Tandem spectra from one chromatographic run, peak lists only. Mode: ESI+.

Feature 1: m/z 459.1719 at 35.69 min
56.9441	7
73.0191	17
81.0200	8
91.0400	11
92.0060	8
119.0920	8
123.1100	9
147.0990	8
149.0290	39
149.9200	18
158.9751	80
166.9690	39
167.9600	19
169.0150	10
202.9661	9
216.1510	7
221.1630	41
222.0811	29
225.0441	76
226.0061	55
226.9671	11
228.0131	16
239.0910	44
239.8580	22
240.1800	21
286.0570	8
295.0640	7
296.1490	15
299.0651	25
299.9620	55
313.2020	8
370.1201	7
382.1520	7
383.3590	100
387.7941	9
404.3910	8

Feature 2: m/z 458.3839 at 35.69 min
74.0310	6
88.9431	5
102.0281	5
109.1160	13
112.9171	5
119.0890	6
119.8640	5
121.0380	14
127.1141	100
135.1301	7
142.1850	6
149.1260	5
153.0441	15
165.0671	16
177.0540	5
180.9431	36
184.9841	6
199.0401	22
203.1260	38
231.9620	6
241.2230	10
279.0951	6
308.3000	82
308.8701	9
315.1301	8
321.2211	6
356.2020	7
356.6560	6
356.9800	7
357.4321	6
358.8611	5
359.2390	5
370.3730	7
394.3240	7
402.1261	6
441.2420	6

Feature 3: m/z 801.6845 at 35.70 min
80.9581	3
85.1140	3
85.9660	2
124.8810	2
146.9711	2
179.1090	1
181.2050	1
183.7770	6
184.0820	100
185.0100	17
186.1210	7
245.2470	1
267.1481	2
470.3910	1
482.4450	2
507.8680	2
513.3540	1
520.6310	2
526.9901	1
556.6180	1
560.6390	1
564.0911	1
597.6080	3
619.6510	2
620.0210	1
620.5700	9
635.5440	1
674.8810	1
676.0950	1
686.3640	1
688.0720	1
694.4710	1
716.7420	1
722.8240	1
744.5090	2
799.6230	3

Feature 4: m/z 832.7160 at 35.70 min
86.1040	7
125.0080	2
147.0310	8
184.1140	100
341.2910	2
489.2190	1
627.6680	4
649.6030	32
673.6740	1
773.5480	13

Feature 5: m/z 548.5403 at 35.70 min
67.0461	34
68.9960	46
81.0910	78
83.0480	100
95.0740	28
102.1221	64
106.9930	34
109.1101	97
111.1370	57
119.0900	38
120.9980	25
123.0321	59
125.0991	51
127.0780	26
139.1330	49
146.8360	37
162.9230	30
165.0860	27
175.0860	31
183.9330	49
190.9911	30
219.1471	44
228.7450	28
236.2631	36
264.1691	64
306.2150	49
320.2710	34
333.3381	27
385.4710	62
415.7061	25
489.3151	70
498.8810	44
512.6121	30
518.5800	29
523.0701	28
530.4440	87

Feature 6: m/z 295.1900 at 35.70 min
56.9711	13
58.9810	1
69.0230	2
71.0350	1
72.9591	21
74.9230	1
83.0070	2
91.0960	21
95.0830	2
101.0250	1
105.0270	1
121.0811	2
123.0811	2
133.0970	2
136.9790	2
147.0350	2
149.0331	1
151.0860	2
161.0101	2
163.1141	1
165.0611	1
175.0310	3
179.0311	2
193.0771	2
221.0201	5
222.0410	3
225.1040	100
227.0120	16
228.9480	2
231.0680	1
239.0561	1
249.1241	3
277.2350	4

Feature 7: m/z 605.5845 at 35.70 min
69.0161	7
71.0500	4
80.9810	15
82.9980	6
84.9660	7
95.0930	12
96.0140	5
97.0050	9
110.1100	4
121.1390	7
123.0881	11
250.2780	4
262.8851	5
266.8911	5
267.9540	4
285.3140	6
298.3380	4
299.2411	68
300.2670	67
340.2900	5
346.3891	46
347.2350	55
347.6720	11
381.1890	4
416.7641	5
431.8971	5
462.7160	4
473.4730	9
511.7240	6
514.2891	4
523.0820	5
528.5621	4
540.0610	6
552.6230	7
564.9530	6
571.6350	100

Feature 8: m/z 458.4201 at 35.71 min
56.9460	16
70.9741	5
74.0350	6
89.0450	9
94.9811	10
102.0590	6
111.0841	6
121.1230	5
127.0590	100
134.9650	7
138.9490	7
153.0841	9
159.0540	6
169.0160	5
181.1120	40
182.2370	4
185.1140	11
199.0781	26
202.7701	12
203.1910	26
209.0461	4
210.1510	4
217.8421	4
308.3270	38
311.2881	5
315.0080	5
315.3440	7
329.1301	5
351.1050	5
358.7370	12
369.2850	4
374.7450	5
387.2691	5
402.3571	7
405.3310	12
423.4931	7

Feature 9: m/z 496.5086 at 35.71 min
56.9600	3
60.0771	2
68.9390	1
71.0530	2
85.1060	1
86.0100	6
95.0870	1
125.1050	3
139.0880	1
149.0090	1
153.1780	2
176.9480	1
184.0650	100
219.2640	4
255.0650	1
258.1830	1
283.1650	1
313.2220	5
327.2330	1
328.1300	3
356.7690	5
383.1890	2
384.1720	14
384.8390	8
413.0421	1
439.2200	1
440.2461	15
478.3181	17

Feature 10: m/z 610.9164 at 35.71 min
73.0380	10
90.9940	9
102.1330	5
221.1620	8
239.0600	16
240.1381	13
284.3210	8
285.0491	7
286.0040	19
298.8581	15
300.1320	14
354.9860	40
355.9970	100
356.7301	4
358.8591	4
384.7450	11
399.7020	6
415.4340	4
418.9071	4
420.0410	8
426.1900	6
426.6541	12
427.0720	9
440.8371	10
441.8321	11
444.8791	4
468.9070	20
477.8290	5
483.7740	10
485.2470	5
511.0811	13
514.7560	5
542.6771	7
543.0391	15
551.1100	5
592.7170	6

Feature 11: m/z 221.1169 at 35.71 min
54.9690	2
57.0131	7
57.9070	3
66.9230	2
69.0071	2
72.9851	78
74.0591	41
74.9460	2
81.0720	3
85.0610	3
86.9750	5
88.1210	7
91.0591	100
92.1080	44
94.9880	7
96.9181	3
106.0371	5
121.8760	2
124.0130	2
134.0440	5
135.0970	3
137.1080	3
138.1150	10
144.1271	2
149.0530	3
152.0720	5
154.1030	2
162.0950	8
166.0060	7
175.9821	6
179.0710	3
180.1020	10
193.9971	5
204.0611	4
207.9240	4
208.2240	2

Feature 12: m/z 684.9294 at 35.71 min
72.9461	20
90.9710	19
94.9450	22
149.0461	12
166.9600	13
221.0660	29
221.9441	15
225.1120	24
240.1170	23
251.8710	10
285.0651	10
299.2001	44
300.0871	20
341.0210	21
354.9830	35
356.0410	50
358.9680	100
360.0430	54
360.4350	16
411.3760	66
428.9840	35
430.0431	56
439.3280	23
467.3291	11
468.9130	27
476.7440	22
477.1350	13
510.8170	12
518.8571	22
534.6611	15
551.4340	15
552.6560	28
553.0350	19
579.5891	26
607.5780	13
625.6780	12

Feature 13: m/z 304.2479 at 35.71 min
54.9020	7
66.9720	2
68.9951	43
70.9440	4
73.0881	1
82.9320	1
85.0311	1
88.0530	2
95.0140	2
97.0060	2
98.9700	8
110.0291	2
111.0520	100
113.0870	13
117.0370	2
121.0410	2
123.1130	3
132.9750	3
143.0190	5
148.9900	2
159.0410	2
172.1631	1
173.0380	3
184.0241	2
196.2221	2
199.0520	5
212.0631	2
214.9640	1
216.1050	1
219.0411	1
227.2640	2
244.0501	3
261.7591	1
269.0451	2
276.2621	3
286.2780	3

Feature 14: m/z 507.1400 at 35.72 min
86.0661	4
95.0150	4
112.9521	4
123.0770	100
124.0870	19
138.0620	3
184.1170	6
229.7910	3
251.9850	4
290.2201	3
303.9730	4
327.8670	4
353.9081	12
354.3820	3
358.3701	3
368.0600	5
376.2031	4
381.7720	66
384.7930	5
395.7420	12
411.1640	11
412.0480	8
419.7520	8
423.8430	31
424.7601	6
432.8640	3
434.2940	4
453.9980	7
457.5051	3
465.3980	5
465.7650	7
468.0580	4
473.2880	5
479.8181	4
480.5620	5
490.5470	5

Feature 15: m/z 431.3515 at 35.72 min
56.9481	11
70.9970	7
73.0100	18
81.0620	23
83.0610	7
85.0520	14
85.9980	7
91.0321	20
95.1310	7
119.0620	8
123.1350	9
132.9651	10
137.0521	8
148.9041	6
160.9720	9
165.1340	38
166.0780	13
167.0341	100
176.9490	8
179.0051	14
188.9810	6
203.0600	10
204.0890	7
207.1060	8
312.2910	6
319.3621	8
324.8250	9
342.9471	14
344.8060	16
345.2411	10
357.7780	8
358.7060	7
359.0100	15
360.2471	6
360.9370	81
361.4331	11

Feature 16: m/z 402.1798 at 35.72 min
56.9260	5
72.9690	17
73.9690	5
90.1200	5
91.0691	12
98.9351	60
99.9400	8
128.9560	5
138.9981	4
149.0090	20
149.9000	14
156.8300	3
167.0550	23
168.0580	9
171.1050	32
185.0550	13
221.0970	41
222.0251	50
222.9271	5
225.0080	81
226.0670	95
227.0100	10
228.0450	12
239.1170	59
239.9990	76
261.0871	3
280.9710	4
282.1991	5
290.8930	3
295.1690	37
296.0800	100
298.9430	23
299.9780	22
300.3060	18
313.9640	25
385.3611	9

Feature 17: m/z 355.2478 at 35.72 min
56.9460	30
68.9631	3
71.0981	4
73.0930	69
81.0021	4
83.0420	5
85.0620	3
91.0910	63
95.0820	7
97.0171	7
101.0800	3
107.0070	5
109.0910	6
111.0620	6
119.0790	3
121.0800	5
123.0520	9
133.1170	6
136.9621	4
147.1220	8
149.1140	7
151.0700	4
155.0120	5
165.1000	8
175.0410	5
179.1431	6
193.0481	3
221.2160	7
231.2091	5
239.0490	4
249.1010	25
267.1680	18
268.9550	16
277.2101	12
285.0421	100
295.0861	4

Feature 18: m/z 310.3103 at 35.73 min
54.9820	12
56.9300	47
58.9371	65
59.9470	16
69.0010	36
71.0140	14
81.0120	19
83.0510	30
84.0350	6
85.0851	8
86.9390	6
87.9301	8
93.0941	7
95.1191	14
97.1290	38
100.0440	7
101.0601	100
114.0871	11
121.0650	11
123.1210	28
124.0711	12
127.9520	7
135.1571	21
139.0071	6
148.9620	11
177.1190	11
181.1030	9
205.1330	15
219.0290	6
225.1810	9
225.9151	8
233.2251	7
265.0260	21
275.2681	20
292.3150	10
293.2720	13

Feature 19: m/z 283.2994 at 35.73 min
42.9060	1
54.9580	13
57.0570	12
58.9800	1
66.9660	2
69.0211	8
81.0581	3
83.0570	7
85.0241	3
88.0871	36
95.0311	3
97.0380	7
107.0810	2
109.1350	4
111.1340	3
121.1120	3
122.9990	1
125.1300	2
133.0980	1
135.0920	3
142.0791	100
148.9491	2
153.0820	1
162.9811	1
167.0920	2
171.1010	1
177.0101	2
195.1940	3
223.1531	3
240.9550	2
265.1641	3
269.0221	2

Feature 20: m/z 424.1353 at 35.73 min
57.0240	9
69.0340	4
73.1030	3
73.9400	7
81.0010	4
85.0050	8
86.0130	3
88.0670	4
89.0480	17
97.0100	4
99.0370	100
101.0450	5
102.1111	8
109.0941	5
115.0670	4
123.1420	8
125.1370	5
130.1010	4
143.0250	11
155.1110	5
173.0131	5
200.1340	5
204.9830	4
210.1661	4
285.2780	11
291.0901	5
310.9601	3
337.1701	5
351.9600	10
353.0320	6
353.7350	73
355.8600	5
359.7390	3
381.7230	24
391.9950	4
406.4110	7

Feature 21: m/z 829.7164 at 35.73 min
80.9521	3
95.0481	2
111.0150	2
124.9910	2
146.9760	5
151.0910	2
163.0861	2
184.0571	100
185.0240	5
281.1221	3
282.9950	7
284.9220	2
285.3030	10
286.9741	6
293.1840	2
299.0650	8
301.1270	5
341.0910	3
413.4101	2
415.4641	2
533.3770	2
545.4670	2
547.2680	4
549.5200	4
550.2141	3
550.6580	3
551.3751	6
563.4120	7
565.4550	13
573.5180	2
577.3940	2
605.6540	5
624.5020	2
645.5101	5
646.4720	16
770.5610	8

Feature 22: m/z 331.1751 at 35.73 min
57.0121	11
68.9970	3
71.0350	10
72.9190	5
81.0420	5
83.0331	4
85.0780	6
91.0881	12
91.9780	5
95.0840	9
97.1291	3
98.9270	100
101.0470	3
107.0480	3
108.0401	16
109.1201	6
111.1410	4
113.0500	3
117.0220	3
123.0450	3
129.1701	3
135.0560	4
137.1441	3
149.0170	7
161.0381	3
163.0500	6
165.0571	4
174.9220	4
177.1550	5
201.0910	6
229.0440	10
253.9250	3
257.0891	5
270.9671	11
285.1550	4
313.2420	13

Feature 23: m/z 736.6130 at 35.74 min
80.9640	7
83.0810	6
109.0561	7
184.0320	100
185.0420	25
186.0641	7
197.0210	5
213.1390	11
214.9380	8
228.9091	19
356.7501	4
369.4201	6
426.8360	6
437.4061	16
439.2480	11
449.2910	29
449.6590	7
463.3660	9
465.3690	22
468.8170	6
491.5001	6
495.3550	12
510.8210	4
537.8810	5
549.6090	28
551.3870	34
575.6600	5
577.3890	4
603.5320	5
606.4221	4
607.3550	13
607.6921	10
658.7820	5
659.0970	11
663.2900	6
663.6721	12

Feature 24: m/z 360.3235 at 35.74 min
56.9651	27
68.9900	14
71.0521	14
81.0470	17
94.9940	33
97.0040	15
99.0771	20
100.0150	22
101.0841	12
105.0970	11
109.0630	29
111.0811	21
119.0141	10
123.1130	33
128.9860	100
137.1570	17
147.1410	11
161.0300	16
162.9650	28
164.0161	14
185.0450	25
199.1291	20
235.0931	14
245.0561	18
259.0540	26
269.0301	24
271.0730	14
273.2230	15
275.1010	16
277.3380	18
300.9250	14
301.2660	31
304.7831	11
311.2870	11
325.1030	16
342.9990	31

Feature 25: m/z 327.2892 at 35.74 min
56.9630	21
67.0650	6
71.0550	5
80.9820	4
85.0720	6
87.9730	3
95.0580	10
97.1060	6
98.9510	100
105.0561	4
109.0660	8
111.1120	4
113.0360	4
121.0580	4
126.9841	4
135.0301	4
137.0920	6
145.0951	7
147.0601	3
151.1140	4
151.9470	5
153.1220	17
169.0520	3
171.0700	5
174.9730	21
182.9791	4
187.0750	3
211.0380	4
215.1600	10
228.1810	5
229.1480	11
232.9950	31
251.0280	16
253.1100	4
253.7790	4
309.1570	10

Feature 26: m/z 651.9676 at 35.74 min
252.2081	8
264.2331	99
265.2411	77
282.2581	10
355.7570	16
369.3401	3
375.3450	5
382.8640	4
384.0361	16
397.8040	9
398.6570	11
399.8830	11
424.6511	3
425.7570	34
426.2030	6
439.7090	6
440.7921	15
441.2940	4
441.7160	5
443.9150	4
466.8900	4
467.9290	40
481.8121	4
482.8330	19
509.8690	64
510.3790	3
510.8430	4
513.9070	5
523.9080	3
524.4731	4
525.0020	41
551.9960	100
554.0421	3
583.8610	26
615.5300	10
633.6760	24

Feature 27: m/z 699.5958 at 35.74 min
70.9920	24
73.0400	28
77.0181	10
83.0830	12
85.0450	29
96.9860	14
104.9880	100
122.9860	11
149.0861	22
149.9600	10
166.9780	13
167.9241	5
220.9651	24
222.1010	17
225.0771	31
225.8440	6
226.2010	12
239.0160	42
239.9940	15
276.1451	6
281.1550	8
295.0250	14
296.2470	8
299.0880	27
299.9120	13
313.0760	9
314.0131	6
354.9900	6
368.9930	7
369.3390	7
369.8751	7
370.2530	15
426.3371	13
429.2331	26
499.7660	6
516.3810	5

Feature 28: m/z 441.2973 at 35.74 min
56.9911	4
70.9960	4
81.0070	5
85.0741	4
95.0360	5
97.1070	4
99.0540	100
109.1311	4
110.9340	4
117.0120	3
118.9681	2
123.1500	5
124.9761	2
129.1161	3
135.0620	4
153.0840	2
158.9901	9
163.1841	4
164.9900	3
181.1780	8
203.1060	3
233.2081	2
243.1981	2
265.2531	3
315.0131	5
329.1801	3
341.4120	4
351.7670	2
352.1530	33
371.9091	2
381.3590	20
384.1420	2
385.0840	7
388.2271	2
405.2760	2
423.3291	2

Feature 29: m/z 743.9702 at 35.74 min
184.0690	54
185.1370	11
275.2310	8
355.2060	6
384.8800	10
401.0361	12
411.9630	8
412.7750	53
427.3651	7
427.7020	25
429.1081	7
439.9100	7
441.7561	8
454.9430	17
456.7861	8
468.7450	9
469.6690	57
470.3181	8
483.8500	25
484.2591	9
495.8511	10
496.8130	66
511.8910	58
512.3251	9
525.9711	40
526.8911	7
529.9400	7
538.8521	100
539.2520	8
561.5831	6
577.8010	7
578.8990	21
587.5861	7
620.8280	86
635.7120	7
725.8130	8

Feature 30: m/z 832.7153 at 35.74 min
86.1010	6
124.9570	2
146.9780	3
184.0721	100
185.0661	5
186.0551	2
629.7010	1
651.5930	15
775.6450	7

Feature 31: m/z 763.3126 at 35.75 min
80.9880	1
85.9740	6
87.0871	2
95.0700	1
104.1301	1
107.1440	1
125.1151	2
184.0580	100
185.0020	30
186.0430	23
186.8790	2
187.1880	2
225.1440	1
286.2480	21
301.0311	2
317.1820	1
342.9790	1
423.3610	1
455.7531	1
465.4321	2
466.5450	1
467.7720	1
468.4770	2
489.4270	2
489.7310	1
492.5741	2
573.5180	1
576.5171	2
639.6090	2
679.5080	1
683.2921	2
745.6620	2
746.2061	6

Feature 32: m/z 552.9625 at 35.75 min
150.0930	1
167.0320	2
221.1050	2
222.0541	4
222.9731	2
224.1981	2
225.0190	1
226.0310	2
226.9440	1
228.0491	1
239.1990	5
240.0440	3
241.0040	3
242.0971	2
298.1940	3
300.1090	2
302.0140	2
355.2010	1
356.0200	2
356.7461	30
369.8610	1
371.2490	1
371.9420	1
372.3650	1
383.1700	2
383.6880	4
384.8220	100
395.1821	1
398.7700	1
425.8220	2
426.3300	2
426.8741	58
467.8320	2
468.9240	43
510.8930	18
511.3401	3

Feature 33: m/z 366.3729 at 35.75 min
54.9390	21
58.9570	70
66.8850	20
69.0140	26
70.9730	72
73.9540	20
81.0571	77
83.0520	83
101.0900	100
107.0460	25
108.9880	61
111.0840	48
115.0030	28
121.1641	35
122.9950	31
135.1291	37
137.0190	17
138.9411	19
144.9560	20
149.1871	28
162.9421	29
170.8530	29
187.2210	20
191.1060	22
225.1630	35
282.1141	21
294.1660	17
305.2831	18
305.8980	18
306.3361	35
313.1270	20
324.1131	48
331.2570	59
348.1690	50
349.3770	64
356.7600	19

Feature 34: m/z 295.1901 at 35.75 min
57.0161	12
57.9180	3
58.9360	4
71.0460	2
72.9591	21
73.9960	8
81.0671	1
84.9761	2
86.9590	8
88.0811	2
91.0871	19
92.0550	9
95.0420	2
107.0241	2
123.1600	2
138.0281	2
151.9711	2
163.0390	2
176.0460	2
194.0811	2
204.0431	2
211.9801	2
221.1840	2
221.9480	3
225.0500	37
226.0610	100
226.7470	3
227.1510	6
228.0801	10
228.9511	3
229.7621	2
236.0900	3
250.2610	3
254.0831	4
278.0650	2
279.1860	3

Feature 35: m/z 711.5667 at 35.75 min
66.9641	3
71.0600	4
80.8950	4
92.9430	4
95.0320	6
97.0021	4
152.9540	2
179.1920	2
225.2230	3
268.8340	2
272.2480	4
279.0861	2
315.1501	4
346.3021	4
410.0600	4
412.3750	4
414.3620	2
422.8711	5
437.7250	2
438.3690	7
445.3140	3
466.5410	2
517.3920	3
524.6161	12
528.4050	2
539.1230	3
545.6660	2
569.8230	3
570.5651	100
571.0901	4
574.7371	4
577.4360	2
616.9360	2
629.4481	2
675.4490	2
693.2861	4

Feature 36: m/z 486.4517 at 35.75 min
60.0381	100
71.0390	11
88.0260	7
88.9840	8
95.0190	9
110.9040	6
127.1060	12
131.0381	9
167.1320	8
185.1851	8
186.8550	7
199.0280	7
202.1660	10
231.1960	6
244.2000	6
251.1730	6
281.9330	7
285.1060	11
285.9720	8
309.2870	8
317.2711	11
344.9410	8
358.3510	7
358.8520	7
360.6560	6
368.2010	9
371.6941	6
374.2401	12
387.4490	8
401.9700	9
402.8401	40
426.3030	8
430.2921	11
444.4110	7
468.1840	14
469.5450	7

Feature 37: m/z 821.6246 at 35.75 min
71.9940	3
86.0220	9
94.9521	2
109.0340	2
125.0551	3
133.1730	2
146.9180	4
163.0680	4
184.0970	100
185.1141	16
221.1100	3
265.1940	3
288.2100	3
322.6500	2
437.5130	2
441.8101	2
449.7390	2
451.2901	3
499.3671	2
539.9550	2
560.4620	2
575.6780	2
581.8550	2
583.7791	4
616.5491	3
629.5400	2
638.5950	29
638.9741	10
643.1250	2
694.6981	3
701.3481	2
745.5391	2
762.6031	38
775.4360	2
785.5120	2
803.8710	4

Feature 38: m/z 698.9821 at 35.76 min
72.9430	10
149.0630	43
167.0520	34
168.1210	8
221.0361	65
221.8000	9
222.1400	28
225.0401	100
226.0741	30
227.0961	7
239.0240	90
240.1910	46
280.8840	10
295.0650	55
296.0000	33
299.0771	77
299.9670	14
314.0301	14
369.0250	19
369.3660	10
370.2290	31
440.7430	19
472.6991	9
487.0710	7
500.6851	8
514.9630	13
525.3800	10
529.8190	8
532.5931	10
533.0710	14
546.9031	11
557.0740	24
588.8790	14
589.4750	7
634.8990	34
663.1800	7

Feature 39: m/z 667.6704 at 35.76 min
80.9770	11
102.0141	15
122.9870	16
147.0930	12
161.0710	10
165.0121	11
202.1031	24
252.2570	23
264.2180	25
267.1370	12
268.2300	29
281.0691	17
297.3111	28
298.2931	19
369.0180	14
370.3491	56
371.1591	11
443.3840	14
474.0920	11
485.2991	13
488.1330	12
497.4530	17
513.7621	13
515.4471	16
543.6641	51
553.9780	26
555.5350	16
567.3290	20
572.0300	10
593.3480	23
601.7601	13
611.5201	33
614.5310	14
631.5171	13
649.6010	100
649.9791	14

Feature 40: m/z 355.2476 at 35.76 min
57.0201	56
71.0650	8
72.9950	79
73.9570	20
80.9990	7
85.0710	9
87.0001	7
91.1140	61
97.0560	10
100.0871	6
102.0590	5
109.0480	7
110.0420	5
121.0690	8
123.1140	8
138.1471	5
147.1290	4
153.0611	5
161.0060	11
164.9460	5
176.1850	7
177.1250	9
223.2090	5
227.0401	6
249.1171	20
250.1610	16
254.8751	5
267.1290	4
267.9741	16
268.8560	4
269.8571	13
285.0710	43
286.0760	100
295.2951	5
338.3100	12
339.3570	13

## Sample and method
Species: Homo sapiens
Acquired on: Orbitrap Eclipse
Study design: Lipidomics of NIST SRM 1950 reference plasma was used to test a capillary LC/nanoelectrospray method on an Orbitrap Tribrid instrument. MS/MS acquisition in the Orbitrap analyzer was compared with acquisition in the quadrupole linear ion trap (QLT), each in triplicate.
Method: MS/MS in quadrupole linear ion trap
Material: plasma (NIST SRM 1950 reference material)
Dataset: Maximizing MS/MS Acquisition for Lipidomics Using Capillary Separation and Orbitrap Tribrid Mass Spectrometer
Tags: lipidomics, nanoLC, tribrid instrument
